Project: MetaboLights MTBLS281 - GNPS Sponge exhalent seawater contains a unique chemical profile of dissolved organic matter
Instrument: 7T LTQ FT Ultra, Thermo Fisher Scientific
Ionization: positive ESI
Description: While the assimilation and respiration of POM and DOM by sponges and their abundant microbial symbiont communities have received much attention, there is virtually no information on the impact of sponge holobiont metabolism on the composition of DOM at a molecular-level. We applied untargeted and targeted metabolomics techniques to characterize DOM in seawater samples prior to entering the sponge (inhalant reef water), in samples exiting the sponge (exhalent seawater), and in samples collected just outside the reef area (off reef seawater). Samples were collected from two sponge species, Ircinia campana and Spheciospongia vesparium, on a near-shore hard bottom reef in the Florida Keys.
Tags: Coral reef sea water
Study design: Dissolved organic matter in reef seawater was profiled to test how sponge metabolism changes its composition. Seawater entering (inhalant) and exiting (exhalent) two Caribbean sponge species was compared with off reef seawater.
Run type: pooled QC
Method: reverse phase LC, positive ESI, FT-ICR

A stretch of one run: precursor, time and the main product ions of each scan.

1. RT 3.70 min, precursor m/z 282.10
(121.9566 3); (124.0861 2); (166.0537 3)
(180.1601 3); (194.2455 3); (208.2206 5)
(218.0794 8); (219.0848 3); (220.1847 9)
(221.0943 4); (222.1085 15); (223.0183 3)
(224.1259 2); (226.0598 3); (234.9961 7)
(236.1346 20); (237.0857 8); (238.1146 13)
(239.1494 4); (240.1158 2); (245.2856 3)
(246.1207 11); (247.0690 3); (250.1932 3)
(251.1001 3); (252.1781 2); (254.1036 4)
(263.0677 30); (264.1107 100); (265.0104 13)
(272.8310 2)

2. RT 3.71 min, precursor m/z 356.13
(274.1836 3); (276.2488 2); (281.2063 2)
(282.0975 2); (294.2455 3); (295.1040 2)
(296.0700 6); (297.0466 3); (309.1292 2)
(310.0851 11); (311.1399 5); (312.0751 9)
(313.1303 3); (320.0377 11); (321.0700 5)
(328.0385 3); (337.1847 16); (338.0656 100)
(339.0118 18)

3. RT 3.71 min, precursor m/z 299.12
(180.9050 2); (187.1098 3); (193.0112 3)
(194.1498 2); (209.0869 4); (211.1019 2)
(221.0898 3); (224.1889 2); (225.1471 2)
(226.1295 3); (235.0089 4); (236.2138 4)
(236.9109 4); (238.0781 3); (239.0462 6)
(240.1777 3); (245.2010 2); (252.0901 5)
(253.0849 14); (254.0198 8); (255.0968 10)
(256.0144 4); (262.1269 3); (263.0031 12)
(264.1461 2); (267.1285 4); (270.1573 2)
(271.2315 7); (280.1566 30); (281.0815 100)
(282.0371 24); (290.0419 2)

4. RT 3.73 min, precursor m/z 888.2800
(288.0356 18); (360.0650 38); (406.1653 70)
(411.3378 44); (414.3360 32); (483.4029 63)
(492.2839 22); (509.1276 21); (526.8354 82)
(535.8342 52); (557.6430 36); (560.4031 28)
(579.1876 42); (590.7326 41); (619.1482 31)
(660.0889 55); (676.8334 33); (734.6686 83)
(741.4762 52); (742.4784 30); (743.2104 22)
(782.3655 44); (790.0490 37); (799.9130 34)
(806.1047 63); (808.3019 60); (813.3486 35)
(825.4316 56); (826.0968 48); (843.9760 31)
(851.9954 27); (853.1992 44); (857.2484 75)
(869.3780 68); (869.9354 100); (871.4492 42)

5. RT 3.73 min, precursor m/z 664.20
(286.0039 3); (302.0002 4); (362.1518 4)
(381.9435 5); (387.9648 4); (396.1700 5)
(468.8797 3); (472.8959 4); (479.4513 4)
(523.9617 3); (528.3615 3); (532.7122 3)
(533.2943 5); (545.3376 4); (557.2223 3)
(559.5492 3); (573.7991 4); (575.1548 6)
(581.0634 3); (582.7772 4); (584.3178 10)
(602.0007 17); (611.1384 5); (619.1846 21)
(620.2639 34); (627.4205 3); (628.1136 27)
(629.0603 13); (635.2331 8); (636.8029 7)
(638.9805 5); (645.2683 16); (646.0614 100)
(647.0555 29); (654.8393 3); (655.9417 5)

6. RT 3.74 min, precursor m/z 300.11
(111.9174 4); (182.0318 2); (193.1441 3)
(195.1045 2); (203.7894 2); (210.1349 4)
(211.0143 4); (214.2667 2); (219.9975 9)
(226.0079 3); (228.0910 2); (228.9806 2)
(235.1268 2); (236.0215 5); (238.0227 6)
(239.1292 4); (240.1447 11); (246.0543 3)
(253.1017 4); (254.0659 14); (255.1741 9)
(256.0978 14); (256.9240 4); (258.0958 3)
(263.0703 2); (264.1204 15); (268.1597 4)
(270.0965 3); (271.1141 3); (272.1344 9)
(281.1454 36); (282.1210 100); (283.0040 20)

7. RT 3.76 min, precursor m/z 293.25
(127.9967 97); (128.9978 3); (190.1159 2)
(203.9873 2); (206.2570 4); (216.2137 2)
(219.1165 2); (221.1058 2); (229.1535 3)
(231.1064 5); (232.0820 3); (233.0832 6)
(234.1623 3); (235.2224 3); (246.1605 2)
(247.0981 15); (248.1122 9); (249.0904 19)
(250.0719 5); (251.1255 4); (257.0457 7)
(258.1769 5); (263.1160 4); (265.1217 8)
(266.1851 2); (275.1444 100); (276.0673 25)
(284.3380 2)

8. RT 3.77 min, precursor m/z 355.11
(250.9575 2); (273.2253 2); (275.0675 3)
(292.0776 3); (293.1123 4); (294.1143 4)
(295.0826 3); (296.1983 3); (301.0653 3)
(308.0622 4); (309.0336 13); (310.1746 4)
(311.0032 9); (312.3338 3); (318.0293 5)
(319.0718 10); (323.0920 3); (336.1280 27)
(337.0660 100); (338.0633 18)

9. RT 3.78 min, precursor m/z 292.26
(128.0671 41); (129.0298 35); (176.0284 4)
(180.2292 2); (187.9187 3); (191.9376 2)
(203.1452 2); (206.1259 3); (207.0825 2)
(218.1648 3); (219.0791 3); (220.0646 3)
(220.8571 2); (228.2493 6); (229.0094 3)
(230.1795 6); (231.1035 5); (232.1149 11)
(233.0444 4); (234.1215 4); (235.2010 2)
(246.1143 20); (247.0871 10); (248.1232 19)
(249.1101 8); (250.1345 5); (256.0031 7)
(257.1677 4); (260.0379 8); (262.1442 6)
(263.1833 2); (264.0249 10); (265.1492 5)
(274.0686 100); (275.0524 59); (276.0569 4)

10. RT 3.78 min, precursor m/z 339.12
(265.1646 2); (275.0454 4); (277.0596 6)
(277.9733 4); (278.9763 5); (293.0589 13)
(294.0807 3); (295.1546 13); (296.1646 2)
(303.1699 8); (304.0782 2); (307.0238 3)
(308.2567 3); (309.0761 2); (311.2842 3)
(320.2146 6); (321.0779 100); (322.1091 18)

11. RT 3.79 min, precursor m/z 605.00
(253.1028 3); (400.8566 2); (431.2226 4)
(437.1208 4); (445.1215 3); (455.1620 4)
(464.9026 2); (472.8145 4); (477.2554 2)
(488.3558 6); (496.2794 3); (498.1445 5)
(512.0447 7); (515.2238 12); (517.2294 2)
(523.2684 3); (524.3421 3); (525.3309 2)
(532.7259 3); (542.1710 3); (543.1452 3)
(544.2786 4); (550.4006 12); (558.0047 6)
(558.9656 3); (560.0972 7); (561.2168 11)
(568.1134 9); (569.0386 28); (569.8925 5)
(574.9554 3); (586.1086 53); (587.0889 100)
(588.0097 19); (595.1579 3); (596.4399 13)

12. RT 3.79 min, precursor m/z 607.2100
(250.9682 3); (324.1290 3); (331.0498 4)
(414.4722 2); (429.1916 2); (457.1119 3)
(471.9396 4); (492.1295 3); (501.2486 3)
(517.0511 6); (524.2543 3); (527.0979 6)
(528.1575 2); (535.2132 4); (542.8856 4)
(543.4508 5); (545.1171 12); (546.4682 3)
(547.1340 3); (560.9150 6); (562.2634 11)
(563.1652 16); (566.1492 2); (571.0162 29)
(571.8455 3); (572.3519 4); (575.1573 5)
(576.2782 5); (577.4741 3); (587.9935 3)
(588.4946 11); (589.1549 100); (590.0998 31)
(597.5999 4); (598.4195 5); (599.2328 3)

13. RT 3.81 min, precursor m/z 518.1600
(241.0962 3); (259.0754 39); (276.9245 4)
(360.1945 6); (370.0216 5); (371.2503 2)
(388.0787 18); (389.0406 3); (420.1599 3)
(436.1663 4); (438.3635 4); (446.2194 3)
(454.1635 3); (456.1495 5); (457.2166 2)
(464.1614 4); (464.9986 4); (472.0915 12)
(473.1152 7); (474.1476 11); (474.9735 2)
(481.8959 4); (482.9695 15); (485.1375 2)
(499.2736 7); (500.0900 100); (500.9690 22)
(509.4458 4)

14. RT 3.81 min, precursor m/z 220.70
(159.9889 3); (160.9202 3); (162.1263 2)
(174.0391 3); (174.9997 100); (176.0225 5)
(177.0203 6); (177.9869 5); (179.0372 6)
(188.0977 2); (191.9500 3); (193.0642 5)
(202.0594 21); (202.9929 34); (203.9821 11)

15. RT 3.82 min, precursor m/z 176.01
(97.9976 3); (100.0783 2); (101.9933 2)
(106.0706 3); (109.0116 3); (116.0210 17)
(116.9193 3); (119.9857 2); (127.0645 2)
(129.9388 24); (131.0768 8); (133.0186 6)
(133.9147 6); (136.1374 14); (138.1815 6)
(140.9508 3); (146.9932 2); (148.0125 28)
(148.9084 3); (158.0004 100); (158.9874 18)
(163.8255 3)

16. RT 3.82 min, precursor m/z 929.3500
(279.9816 7); (322.3273 11); (405.8625 5)
(410.7437 5); (411.3351 5); (417.9012 9)
(431.2979 4); (434.8994 5); (439.0842 5)
(505.9237 7); (529.2624 5); (533.2029 5)
(536.8356 6); (546.8469 9); (557.4839 5)
(576.5085 7); (578.0370 6); (589.0823 6)
(622.6768 16); (634.4604 4); (634.9737 13)
(636.1571 6); (710.6489 7); (791.6423 10)
(823.2375 11); (824.9764 9); (840.1560 5)
(868.0509 8); (868.8488 17); (874.1151 5)
(877.2936 22); (885.2150 20); (892.7283 7)
(897.7060 13); (910.8510 100); (912.4471 9)

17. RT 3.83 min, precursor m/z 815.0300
(286.2272 7); (318.0447 9); (366.2335 8)
(388.2418 6); (404.1627 5); (416.7303 5)
(431.2258 6); (448.2658 6); (453.9944 6)
(467.2339 5); (503.1965 7); (552.9002 5)
(561.1794 7); (580.2773 6); (591.0854 8)
(591.7938 15); (592.5721 8); (606.8177 6)
(612.7960 7); (647.9515 5); (652.8527 6)
(685.5046 9); (706.8901 13); (732.2808 5)
(735.4730 10); (751.4135 6); (753.2233 9)
(770.2398 5); (778.1210 14); (779.0632 38)
(779.7301 5); (782.4797 5); (793.4415 17)
(796.0240 65); (796.9911 100); (798.2388 16)

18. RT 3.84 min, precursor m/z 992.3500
(380.1354 5); (403.0272 8); (422.0855 39)
(443.3382 17); (490.9521 8); (552.1759 13)
(597.2825 11); (617.1111 12); (751.8588 49)
(752.3950 58); (783.5514 9); (832.2780 8)
(869.1929 13); (895.0350 23); (896.8899 30)
(948.3452 22); (956.1216 6); (961.1177 13)
(974.0152 100); (974.5724 20); (975.2311 20)
(976.5658 18)

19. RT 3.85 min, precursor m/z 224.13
(98.0553 3); (109.8869 5); (119.1089 3)
(124.0349 4); (128.0639 2); (150.1079 4)
(160.0592 2); (161.0028 4); (161.9365 8)
(163.0522 5); (164.1050 12); (165.0168 13)
(165.8950 3); (167.9556 4); (177.1338 3)
(177.9881 39); (179.0443 10); (179.9375 75)
(181.9942 9); (182.8944 6); (192.0490 3)
(193.9573 5); (195.1380 2); (195.9915 12)
(205.0897 12); (206.0350 100); (207.0609 16)
(215.2454 2)

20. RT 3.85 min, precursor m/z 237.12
(119.8656 25); (133.8519 4); (137.1246 2)
(147.9763 2); (150.0666 3); (150.9779 4)
(152.0855 2); (153.0925 2); (163.1576 3)
(163.9955 61); (165.1224 4); (175.0439 18)
(176.1044 4); (177.1193 5); (177.9814 5)
(179.0717 2); (181.1022 4); (191.0070 17)
(192.1215 3); (193.0496 6); (194.1255 4)
(194.9235 6); (201.0582 5); (201.9031 2)
(205.0733 3); (206.2013 2); (206.8681 4)
(209.0733 10); (219.0780 100); (219.9864 14)

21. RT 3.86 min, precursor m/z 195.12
(88.8895 93); (106.9512 12); (121.0939 3)
(132.9716 100); (135.1083 3); (138.0181 8)
(149.0190 9); (151.0222 22); (152.9621 8)
(154.0534 2); (164.8588 2); (166.9576 7)
(176.9671 80); (178.0273 8)

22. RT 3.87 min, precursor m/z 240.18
(150.0201 2); (166.0237 2); (180.0701 3)
(194.1140 6); (195.0147 100); (196.1970 2)
(212.0384 5); (222.0418 33); (223.0338 4)

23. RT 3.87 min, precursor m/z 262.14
(157.9604 4); (161.9132 2); (164.2008 2)
(173.9333 3); (176.1187 5); (177.1403 2)
(178.1437 3); (187.9740 9); (189.1821 3)
(189.9971 6); (198.1160 5); (199.2510 3)
(200.1679 10); (202.0697 20); (203.1096 9)
(204.0856 10); (216.0410 44); (217.1495 10)
(218.0659 32); (219.1737 9); (220.0255 11)
(221.1041 5); (226.1766 14); (230.0694 3)
(232.0379 8); (233.0485 4); (234.1712 11)
(243.2006 4); (244.0339 100); (245.0985 32)
(246.0258 3); (247.0833 13); (252.9357 8)

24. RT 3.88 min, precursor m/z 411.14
(277.1045 3); (293.2567 2); (323.1993 3)
(347.1888 4); (349.1553 5); (350.1036 2)
(351.0361 5); (357.0565 3); (365.0750 12)
(366.1832 4); (367.1300 11); (375.0865 12)
(376.1055 3); (383.0667 2); (392.1776 9)
(393.0427 100); (394.0985 21)

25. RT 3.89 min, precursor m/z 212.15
(98.0579 5); (101.8889 3); (126.0298 2)
(138.0784 2); (139.0601 3); (140.1216 2)
(142.1643 3); (149.9786 4); (150.8388 5)
(152.0525 5); (154.0342 3); (156.0692 3)
(166.0287 13); (166.9956 5); (168.0697 5)
(169.0696 3); (169.9224 12); (176.0614 2)
(176.9914 3); (180.1345 5); (184.0030 12)
(185.0588 2); (194.0844 100); (195.0178 69)
(203.2081 4)

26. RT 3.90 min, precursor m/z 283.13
(154.0892 3); (165.0261 3); (170.0574 3)
(179.0588 2); (182.2017 2); (191.0455 2)
(194.9628 5); (205.0741 2); (206.0873 2)
(208.1341 2); (209.0114 3); (219.0824 2)
(221.0542 7); (222.1242 5); (222.9907 8)
(227.0985 2); (236.1582 4); (237.1205 15)
(238.1309 5); (239.0697 11); (241.0630 6)
(247.1774 10); (248.0667 5); (251.0446 7)
(253.1114 2); (255.1835 6); (264.1256 17)
(265.0710 100); (266.0685 18)

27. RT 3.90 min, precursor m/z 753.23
(273.2185 6); (323.1492 7); (344.2507 4)
(365.1407 4); (371.2484 4); (437.0080 7)
(459.1359 5); (465.0974 10); (470.9253 8)
(486.9527 4); (494.2218 5); (500.8993 6)
(505.3718 4); (536.4728 4); (565.6157 5)
(577.3970 6); (582.4079 8); (589.1735 4)
(600.3456 5); (632.3355 8); (647.1626 6)
(653.0127 13); (663.4973 9); (673.7308 6)
(678.9725 6); (681.0554 6); (691.2904 33)
(707.0153 7); (709.1982 30); (710.4087 6)
(716.9606 21); (718.1402 8); (729.8673 6)
(734.3031 18); (735.0045 100); (736.2617 37)

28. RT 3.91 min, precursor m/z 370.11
(281.2205 2); (284.1336 2); (296.1025 3)
(306.1213 3); (307.0873 3); (308.1547 4)
(309.1580 2); (310.1595 4); (323.1868 4)
(324.1264 13); (325.2086 6); (326.1248 12)
(327.0794 2); (328.2774 2); (333.1483 4)
(334.0879 11); (335.1574 4); (339.2965 2)
(342.3248 3); (351.2008 24); (352.0848 100)
(353.0399 24)

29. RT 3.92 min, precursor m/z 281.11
(163.0545 2); (164.0658 3); (166.0085 9)
(168.0559 4); (178.1192 2); (179.0160 3)
(179.9541 3); (182.1030 2); (194.1477 3)
(195.1559 2); (205.2449 2); (207.1478 4)
(208.2611 3); (217.1212 2); (218.0782 5)
(219.1286 3); (220.1422 10); (221.0916 6)
(222.0806 4); (234.1554 4); (235.1030 22)
(236.1361 8); (237.1124 12); (238.1395 2)
(239.0445 6); (245.2204 8); (249.0931 4)
(251.0460 5); (253.0428 4); (262.1756 19)
(263.0810 100); (264.0567 11); (273.0311 2)
(281.1122 18)

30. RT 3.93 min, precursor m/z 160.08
(57.8973 2); (86.0311 2); (100.0484 7)
(101.9302 7); (110.0675 3); (114.0341 17)
(117.9353 13); (118.9431 11); (128.1034 11)
(132.0996 4); (142.0954 100); (143.0969 12)
(151.0701 8)

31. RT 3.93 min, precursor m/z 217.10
(86.0045 2); (103.9575 5); (116.0642 4)
(120.1557 2); (128.9343 14); (130.0689 2)
(132.8881 4); (142.1894 7); (146.9624 3)
(155.1511 10); (156.1822 3); (156.9374 5)
(159.0409 3); (165.9889 2); (170.0337 3)
(170.9216 17); (172.0318 19); (173.0430 15)
(174.0881 13); (175.0585 10); (177.2242 4)
(179.9348 8); (181.0829 5); (181.8690 4)
(183.8102 5); (185.1551 10); (187.1768 2)
(189.0111 20); (194.7661 4); (198.1184 13)
(198.9778 100); (200.0284 33); (202.0146 5)
(203.1111 2); (208.1191 12)

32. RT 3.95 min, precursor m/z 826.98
(351.8904 10); (360.2662 14); (369.1583 6)
(374.3215 12); (376.1696 15); (420.1898 15)
(433.7815 7); (517.0151 16); (534.0193 6)
(537.3043 7); (571.3896 8); (580.4537 11)
(591.7168 9); (608.1487 13); (614.1464 9)
(620.3875 13); (648.4510 14); (652.4135 8)
(707.4714 6); (746.4008 6); (747.2311 11)
(747.9720 9); (752.1378 20); (756.3572 16)
(764.2129 11); (765.1047 14); (767.0980 6)
(782.0077 19); (783.2728 17); (790.2469 9)
(791.3452 19); (792.0081 12); (799.2948 11)
(807.9521 51); (809.0117 100); (809.9358 9)

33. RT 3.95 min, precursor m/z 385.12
(295.2703 2); (305.2222 3); (306.1606 4)
(321.0884 2); (323.1616 7); (324.1930 4)
(325.2741 3); (326.2391 3); (331.1091 2)
(339.0026 15); (340.1051 3); (341.1066 16)
(349.0506 6); (350.0382 3); (367.0442 100)
(367.9881 18)

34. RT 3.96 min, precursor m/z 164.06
(83.0935 3); (112.8998 6); (121.8806 100)
(136.0756 3); (145.9291 5); (146.9232 17)

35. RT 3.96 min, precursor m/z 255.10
(112.0472 6); (138.0806 4); (140.0362 2)
(149.0661 2); (152.1257 5); (155.1008 3)
(163.1046 3); (167.0373 3); (167.9404 6)
(180.1400 2); (181.0448 4); (182.0491 3)
(192.1462 5); (193.0826 5); (193.9985 13)
(195.0281 7); (196.0504 10); (197.0772 3)
(198.1738 3); (208.0373 6); (209.0868 15)
(210.1274 8); (211.0868 10); (212.0670 6)
(212.9330 5); (214.0188 3); (218.0524 3)
(219.1648 10); (223.1111 7); (225.1518 6)
(226.1078 4); (226.9964 8); (236.0671 45)
(237.1089 100); (238.1177 22); (246.1971 5)

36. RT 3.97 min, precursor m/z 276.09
(124.0447 3); (147.9549 2); (176.1584 5)
(186.2005 3); (189.1930 3); (189.9673 3)
(191.2188 3); (192.0704 2); (198.1165 3)
(200.2439 2); (201.2118 2); (202.1013 6)
(203.9351 4); (205.2306 3); (214.2198 5)
(216.0165 12); (217.0970 7); (218.1764 4)
(227.9974 2); (229.1861 2); (230.0519 28)
(231.0201 11); (232.0263 21); (234.1553 5)
(240.1096 8); (240.8903 2); (244.0336 5)
(245.0355 2); (246.0583 4); (247.9581 15)
(257.1495 15); (258.0258 100); (259.0962 27)
(261.1105 2)

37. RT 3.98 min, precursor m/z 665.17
(215.0270 6); (283.3063 7); (360.1698 7)
(376.9898 5); (446.1368 6); (515.3236 7)
(516.2617 7); (530.0493 5); (532.2979 5)
(547.9811 7); (551.4160 7); (556.3773 5)
(562.7241 8); (567.4074 8); (581.2902 5)
(583.0988 16); (600.2554 8); (602.0984 17)
(603.2474 16); (610.6179 11); (619.4186 7)
(620.2809 11); (621.1236 24); (621.9230 8)
(624.0737 11); (628.2817 7); (628.9809 38)
(630.2220 19); (633.1266 5); (633.8111 6)
(636.2481 7); (646.0886 21); (646.6146 45)
(647.1526 100); (647.9946 49); (656.6731 5)

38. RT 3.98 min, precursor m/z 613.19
(348.1104 4); (349.2403 4); (352.3623 3)
(358.1351 2); (407.2160 4); (451.3582 6)
(477.0709 3); (482.0981 3); (505.0990 3)
(509.3698 2); (511.0340 3); (513.3146 3)
(531.1890 3); (533.3186 5); (536.2318 3)
(538.4635 3); (540.2621 3); (545.0663 3)
(548.4850 5); (550.0571 5); (551.1346 10)
(552.3536 3); (553.3484 3); (554.2396 3)
(567.2745 10); (568.2430 13); (569.1688 15)
(570.3073 6); (576.4858 3); (577.2148 27)
(578.1844 7); (586.3566 3); (593.9271 10)
(595.0458 100); (596.1990 34); (604.1389 3)

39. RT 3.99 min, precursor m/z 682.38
(310.3292 7); (371.9737 5); (380.1768 3)
(438.1734 3); (450.1379 3); (475.2139 3)
(483.3242 4); (492.4209 3); (515.1036 3)
(518.7571 3); (523.2276 3); (578.2711 9)
(583.9136 3); (585.2333 3); (602.4396 9)
(606.4335 4); (607.3450 5); (611.2233 7)
(618.1615 3); (619.2297 4); (619.9214 10)
(620.4313 4); (622.9310 4); (628.1459 9)
(631.7200 3); (636.0510 5); (637.0436 5)
(638.2056 18); (639.1678 4); (641.4371 5)
(645.8173 13); (646.6168 5); (650.4058 4)
(652.4154 8); (664.1393 100); (665.1205 29)

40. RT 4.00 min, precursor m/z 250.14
(169.1255 2); (176.0834 5); (188.0969 4)
(189.1412 3); (190.1671 6); (190.9851 2)
(192.2099 2); (201.1254 10); (204.0668 13)
(205.1327 4); (206.1169 9); (208.1389 2)
(214.0203 2); (215.0512 4); (217.9649 2)
(222.1484 4); (231.1251 7); (232.0915 100)
(232.9506 10)
